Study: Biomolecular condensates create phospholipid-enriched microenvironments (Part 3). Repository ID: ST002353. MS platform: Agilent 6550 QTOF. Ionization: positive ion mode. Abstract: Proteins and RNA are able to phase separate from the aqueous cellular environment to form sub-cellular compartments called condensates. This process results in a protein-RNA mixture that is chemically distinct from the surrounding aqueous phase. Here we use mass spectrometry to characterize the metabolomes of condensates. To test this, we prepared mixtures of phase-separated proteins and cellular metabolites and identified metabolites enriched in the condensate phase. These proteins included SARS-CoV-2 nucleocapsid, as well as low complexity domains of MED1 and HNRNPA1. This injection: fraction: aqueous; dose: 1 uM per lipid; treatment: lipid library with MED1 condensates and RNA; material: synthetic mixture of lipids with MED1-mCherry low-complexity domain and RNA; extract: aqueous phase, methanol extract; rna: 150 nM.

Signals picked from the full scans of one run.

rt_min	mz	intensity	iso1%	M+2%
1.90	159.076	3.2e4	-	-
1.93	287.194	2.5e4	-	-
1.93	832.636	2.2e4	-	-
1.93	370.224	1.7e4	-	-
1.93	272.187	1.4e4	-	-
1.93	89.070	1.4e4	-	-
1.93	287.223	1.3e4	-	-
1.93	335.229	1.2e4	-	-
1.93	185.117	1.1e4	-	-
1.95	89.034	2.6e4	-	-
1.95	129.065	2.5e4	-	-
1.95	195.136	2.0e4	-	-
1.95	371.075	1.7e4	-	-
1.95	171.137	1.5e4	-	-
1.95	167.106	1.5e4	-	-
1.95	217.107	1.3e4	-	-
1.95	199.169	1.2e4	-	-
1.95	252.142	1.2e4	-	-
1.95	192.068	1.1e4	-	-
1.95	235.169	1.1e4	-	-
1.96	268.067	4.0e4	-	-
1.96	227.164	3.8e4	-	-
1.96	269.246	3.2e4	-	-
1.96	227.198	2.8e4	-	-
1.96	255.159	2.7e4	-	-
1.96	299.258	2.6e4	-	-
1.96	285.242	2.4e4	-	-
1.96	307.299	2.1e4	-	-
1.96	149.059	2.0e4	-	-
1.96	192.086	1.9e4	-	-
1.96	291.262	1.9e4	-	-
1.96	279.160	1.8e4	-	-
1.96	243.159	1.8e4	-	-
1.96	629.151	1.7e4	-	-
1.96	272.222	1.7e4	-	-
1.96	256.067	1.7e4	-	-
1.96	127.049	1.6e4	-	-
1.96	183.101	1.5e4	-	-
1.96	349.346	1.5e4	-	-
1.96	211.132	1.5e4	-	-
1.96	307.201	1.4e4	-	-
1.96	161.095	1.4e4	-	-
1.96	325.309	1.4e4	-	-
1.96	197.117	1.4e4	-	-
1.96	259.156	1.3e4	-	-
1.96	239.199	1.3e4	-	-
1.96	313.157	1.3e4	-	-
1.96	333.205	1.2e4	-	-
1.96	249.221	1.2e4	-	-
1.96	209.188	1.2e4	-	-
1.96	300.255	1.2e4	-	-
1.96	338.234	1.2e4	-	-
1.96	363.360	1.1e4	-	-
1.96	322.315	1.1e4	-	-
1.96	227.128	1.1e4	-	-
1.96	329.238	1.1e4	-	-
1.96	249.108	1.0e4	-	-
1.96	265.214	1.0e4	-	-
1.96	232.154	9.9e3	-	-
1.96	270.170	9.9e3	-	-
1.98	149.022	3.7e4	-	-
1.98	353.233	3.2e4	-	-
1.98	170.081	3.1e4	-	-
1.98	241.182	3.0e4	-	-
1.98	297.242	2.9e4	-	-
1.98	212.164	2.9e4	-	-
1.98	391.284	2.8e4	-	-
1.98	255.231	2.8e4	-	-
1.98	241.215	2.8e4	-	-
1.98	358.098	2.7e4	-	-
1.98	207.065	2.7e4	-	-
1.98	230.175	2.6e4	-	-
1.98	283.226	2.4e4	-	-
1.98	297.278	2.3e4	-	-
1.98	283.263	2.3e4	-	-
1.98	313.237	2.2e4	-	-
1.98	213.184	2.0e4	-	-
1.98	263.231	2.0e4	-	-
1.98	273.172	2.0e4	-	-
1.98	311.295	2.0e4	-	-
1.98	245.192	1.9e4	-	-
1.98	342.226	1.9e4	-	-
1.98	267.195	1.8e4	-	-
1.98	253.215	1.8e4	-	-
1.98	327.254	1.7e4	-	-
1.98	229.143	1.6e4	-	-
1.98	421.334	1.5e4	-	-
1.98	203.106	1.4e4	-	-
1.98	265.181	1.4e4	-	-
1.98	223.168	1.4e4	-	-
1.98	341.270	1.4e4	-	-
1.98	314.271	1.4e4	-	-
1.98	258.207	1.4e4	-	-
1.98	267.158	1.3e4	-	-
1.98	109.100	1.3e4	-	-
1.98	372.315	1.3e4	-	-
1.98	328.287	1.3e4	-	-
1.98	286.240	1.3e4	-	-
1.98	255.124	1.3e4	-	-
1.98	302.235	1.3e4	-	-
1.98	216.124	1.2e4	-	-
1.98	342.303	1.2e4	-	-
1.98	243.195	1.1e4	-	-
1.98	346.259	1.1e4	-	-
1.98	318.223	1.1e4	-	-
1.98	259.193	1.1e4	-	-
1.98	256.194	1.1e4	-	-
1.98	356.318	1.1e4	-	-
1.98	935.643	1.0e4	-	-
1.98	213.112	1.0e4	-	-
1.98	289.246	1.0e4	-	-
1.98	256.229	1.0e4	-	-
1.98	369.301	1.0e4	-	-
1.98	360.275	9.8e3	-	-
2.00	238.143	5.0e4	-	-
2.00	291.180	4.8e4	-	-
2.00	219.137	4.0e4	-	-
2.00	276.195	3.7e4	-	-
2.00	225.148	3.3e4	-	-
2.00	255.194	3.1e4	-	-
2.00	313.273	3.1e4	-	-
2.00	371.314	2.8e4	-	-
2.00	173.083	2.5e4	-	-
2.00	213.149	2.2e4	-	-
2.00	327.289	2.1e4	-	-
2.00	432.238	2.0e4	-	-
2.00	257.175	2.0e4	-	-
2.00	239.156	2.0e4	-	-
2.00	325.273	2.0e4	-	-
2.00	299.218	1.9e4	-	-
2.00	370.259	1.8e4	-	-
2.00	355.320	1.7e4	-	-
2.00	416.215	1.6e4	-	-
2.00	251.195	1.6e4	-	-
2.00	181.122	1.6e4	-	-
2.00	225.184	1.5e4	-	-
2.00	301.236	1.5e4	-	-
2.00	492.390	1.5e4	-	-
2.00	278.180	1.5e4	-	-
2.00	199.133	1.4e4	-	-
2.00	253.179	1.4e4	-	-
2.00	369.336	1.4e4	-	-
2.00	111.044	1.4e4	-	-
2.00	473.264	1.3e4	-	-
2.00	135.116	1.3e4	-	-
2.00	277.249	1.3e4	-	-
2.00	370.333	1.3e4	-	-
2.00	358.297	1.1e4	-	-
2.00	383.351	1.1e4	-	-
2.00	353.339	1.1e4	-	-
2.00	332.242	1.1e4	-	-
2.00	165.090	1.1e4	-	-
2.00	427.377	1.1e4	-	-
2.00	374.290	1.0e4	-	-
2.00	386.329	1.0e4	-	-
2.00	295.262	1.0e4	-	-
2.01	165.054	3.5e4	-	-
2.01	271.191	2.0e4	-	-
2.01	285.207	2.0e4	-	-
2.01	341.196	1.9e4	-	-
2.01	271.226	1.9e4	-	-
2.01	267.124	1.9e4	-	-
2.01	339.289	1.7e4	-	-
2.01	246.171	1.4e4	-	-
2.01	215.127	1.3e4	-	-
2.01	155.070	1.3e4	-	-
2.01	232.118	1.3e4	-	-
2.01	219.104	1.2e4	-	-
2.01	220.140	1.2e4	-	-
2.01	285.133	1.1e4	-	-
2.01	214.121	1.1e4	-	-
2.01	569.435	1.1e4	-	-
2.01	461.362	1.1e4	-	-
2.01	309.279	1.0e4	-	-
2.01	302.197	9.4e3	-	-
2.01	241.145	9.0e3	-	-
2.03	381.986	4.4e4	-	-
2.03	301.140	1.9e4	-	-
2.03	323.185	1.7e4	-	-
2.03	236.127	1.6e4	-	-
2.03	267.229	1.5e4	-	-
2.03	355.286	1.5e4	-	-
2.03	210.115	1.4e4	-	-
2.03	357.295	1.3e4	-	-
2.03	169.086	1.2e4	-	-
2.03	706.452	1.1e4	-	-
2.04	354.229	4.1e4	25	-
2.04	312.190	3.8e4	-	-
2.04	289.139	3.6e4	-	-
2.04	269.211	3.4e4	-	-
2.04	312.211	2.9e4	-	-
2.04	311.256	2.4e4	-	-
2.04	186.112	2.3e4	-	-
2.04	341.304	2.3e4	-	-
2.04	299.221	1.9e4	-	-
2.04	309.171	1.8e4	-	-
2.04	383.983	1.7e4	-	-
2.04	585.430	1.5e4	-	-
2.04	330.264	1.3e4	-	-
2.04	229.191	1.2e4	-	-
2.04	254.141	1.1e4	-	-
2.04	383.318	9.9e3	-	-
2.04	274.202	9.5e3	-	-
2.04	288.216	9.3e3	-	-
2.04	367.359	8.6e3	-	-
2.06	148.060	4.0e4	-	-
2.06	934.640	1.7e4	-	-
2.06	536.415	1.4e4	-	-
2.06	249.184	1.4e4	-	-
2.06	186.077	1.2e4	-	-
2.06	329.270	1.2e4	-	-
2.06	399.345	9.8e3	-	-
2.06	201.110	9.8e3	-	-
2.08	346.010	1.5e4	-	-
2.08	818.621	1.3e4	-	-
2.08	367.991	1.2e4	-	-
2.08	322.294	1.2e4	-	-
2.08	318.085	1.2e4	-	-
2.08	308.283	1.2e4	-	-
2.08	634.451	1.0e4	-	-
2.08	369.253	9.7e3	-	-
2.08	218.138	9.2e3	-	-
2.08	397.367	9.2e3	-	-
2.08	367.320	9.0e3	-	-
2.09	218.102	4.1e4	-	-
2.09	904.693	3.6e4	-	-
2.09	187.096	2.1e4	-	-
2.09	262.104	2.0e4	-	-
2.09	114.091	1.7e4	-	-
2.09	328.212	1.6e4	-	-
2.09	732.547	1.4e4	-	-
2.09	353.305	1.3e4	-	-
2.09	287.125	1.2e4	-	-
2.11	166.096	1.1e4	-	-
2.13	317.057	3.0e4	-	-
2.13	728.588	1.2e4	-	-
2.13	157.059	7.0e3	-	-
2.14	258.119	1.3e4	-	-
2.16	176.091	4.1e4	-	-
2.16	610.123	3.2e4	-	-
2.16	639.149	2.2e4	-	-
2.16	403.085	1.5e4	-	-
2.16	600.468	1.3e4	-	-
2.18	250.129	2.2e4	-	-
2.18	202.107	2.1e4	-	-
2.18	905.696	1.8e4	-	-
2.18	230.116	8.3e3	-	-
2.18	133.100	7.5e3	-	-
2.18	217.082	7.1e3	-	-
2.18	283.185	6.8e3	-	-
2.18	64.015	6.7e3	-	-
2.19	790.588	4.3e4	-	-
2.19	223.164	1.2e4	-	-
2.19	173.090	1.1e4	-	-
2.19	204.122	1.1e4	-	-
2.19	678.478	1.0e4	-	-
2.19	922.010	8.7e3	-	-
2.19	332.238	8.4e3	-	-
2.19	700.557	8.0e3	-	-
2.19	242.184	7.8e3	-	-
2.19	411.384	7.4e3	-	-
2.21	172.096	4.4e4	-	-
2.21	224.164	1.8e4	-	-
2.21	249.099	1.6e4	-	-
2.21	252.123	9.8e3	-	-
2.21	329.236	7.9e3	-	-
2.21	332.230	6.8e3	-	-
2.23	245.188	1.0e4	-	-
2.23	381.372	6.1e3	-	-
2.24	686.542	1.6e4	-	-
2.24	236.123	1.4e4	-	-
2.24	373.950	7.4e3	-	-
2.24	440.443	7.2e3	-	-
2.24	496.506	6.3e3	-	-
2.26	111.054	2.6e4	-	-
2.26	125.070	2.6e4	-	-
2.26	791.591	2.1e4	-	-
2.26	876.661	1.6e4	-	-
2.26	354.285	1.3e4	-	-
2.26	281.196	9.1e3	-	-
2.26	417.960	9.0e3	-	-
2.26	273.210	7.4e3	-	-
2.26	384.349	6.6e3	-	-
2.28	288.181	2.5e4	27	-
2.28	313.983	1.8e4	-	-
2.28	131.069	1.7e4	-	-
2.28	284.134	1.1e4	-	-
2.28	308.282	1.1e4	-	-
2.28	264.145	9.7e3	-	-
2.28	259.192	9.3e3	-	-
2.28	259.158	8.9e3	-	-
2.28	268.014	8.7e3	-	-
2.28	383.255	7.9e3	-	-
2.28	300.215	6.9e3	-	-
2.28	524.539	6.5e3	-	-
2.29	141.065	2.1e4	-	-
2.29	257.211	1.0e4	-	-
2.29	221.173	9.5e3	-	-
2.29	550.628	9.2e3	-	-
2.29	388.394	7.8e3	-	-
2.29	295.973	7.6e3	-	-
2.29	372.239	6.6e3	-	-
2.31	772.613	1.9e4	-	-
2.31	877.665	8.5e3	-	-
2.31	352.310	8.0e3	-	-
2.31	776.578	7.8e3	-	-
2.31	302.200	7.5e3	-	-
2.31	188.092	7.3e3	-	-
2.33	222.142	2.6e4	-	-
2.33	185.153	8.4e3	-	-
2.33	580.442	7.9e3	-	-
2.33	171.065	7.1e3	-	-
2.33	280.141	6.6e3	-	-
2.34	644.495	1.3e4	-	-
2.34	100.075	8.4e3	-	-
2.34	232.164	8.3e3	-	-
2.34	468.475	7.2e3	-	-
2.34	298.198	7.2e3	-	-
2.34	402.408	7.1e3	-	-
2.36	304.299	4.6e4	25	-
2.36	318.315	3.7e4	25	-
2.36	538.444	1.6e4	-	-
2.36	88.075	1.1e4	-	-
2.36	722.506	1.1e4	-	-
2.38	209.168	3.0e4	-	-
2.38	286.114	1.5e4	-	-
2.38	540.535	1.4e4	-	-
2.38	35.058	1.3e4	-	-
2.38	300.260	7.4e3	-	-
2.38	374.340	7.1e3	-	-
2.39	208.134	3.2e4	-	-
2.39	207.015	2.4e4	-	-
2.39	346.346	1.9e4	-	-
2.39	512.503	1.6e4	-	-
2.39	245.101	1.5e4	-	-
2.39	531.489	1.4e4	-	-
2.39	334.273	1.3e4	-	-
2.39	508.544	1.2e4	-	-
2.39	346.310	1.2e4	-	-
2.39	744.583	1.1e4	-	-
2.39	173.086	9.8e3	-	-
2.39	205.107	9.2e3	-	-
2.39	862.648	7.6e3	-	-
2.41	220.169	4.4e4	-	-
2.41	190.107	2.9e4	-	-
2.41	452.482	2.7e4	32	-
2.41	240.146	2.3e4	-	-
2.41	519.488	2.2e4	37	-
2.41	480.513	2.0e4	-	-
2.41	241.180	1.9e4	-	-
2.41	517.472	1.8e4	-	-
2.41	503.457	1.8e4	-	-
2.41	483.381	1.7e4	-	-
2.41	730.568	1.4e4	45	-
2.41	262.128	1.4e4	-	-
2.41	292.262	1.3e4	-	-
2.41	123.054	1.3e4	-	-
2.41	360.322	1.3e4	-	-
2.41	376.341	1.3e4	-	-
2.41	305.269	1.2e4	-	-
2.41	334.312	1.1e4	-	-
2.41	229.108	1.0e4	-	-
2.41	320.295	8.8e3	-	-
2.41	328.290	8.5e3	-	-
2.41	318.229	8.2e3	-	-
2.41	245.137	7.6e3	-	-
2.41	374.294	7.2e3	-	-
2.41	334.204	6.6e3	-	-
2.41	832.635	5.9e3	-	-
2.41	365.344	5.6e3	-	-
2.42	424.451	4.1e4	34	-
2.42	360.362	3.1e4	33	-
2.42	318.280	2.0e4	-	-
2.42	332.294	1.9e4	-	-
2.42	359.315	1.9e4	-	-
2.42	260.236	1.9e4	-	-
2.42	320.257	1.9e4	-	-
2.42	288.265	1.6e4	-	-
2.42	331.283	1.6e4	-	-
2.42	349.346	1.5e4	-	-
2.42	306.279	1.3e4	-	-
2.42	344.328	1.1e4	-	-
2.42	281.063	1.1e4	-	-
2.42	342.306	1.0e4	-	-
2.42	326.230	9.5e3	-	-
2.42	351.325	9.5e3	-	-
2.42	347.331	8.3e3	-	-
2.42	412.414	7.6e3	-	-
2.42	178.072	6.8e3	-	-
2.42	398.364	6.2e3	-	-
2.42	175.072	6.1e3	-	-
2.42	704.541	6.0e3	-	-
2.42	586.435	5.5e3	-	-
2.44	298.347	3.7e4	-	-
2.44	298.310	3.1e4	-	-
2.44	948.719	3.0e4	54	-
2.44	270.083	2.5e4	-	-
2.44	306.243	2.4e4	-	-
2.44	264.233	2.1e4	-	-
2.44	278.250	1.5e4	-	-
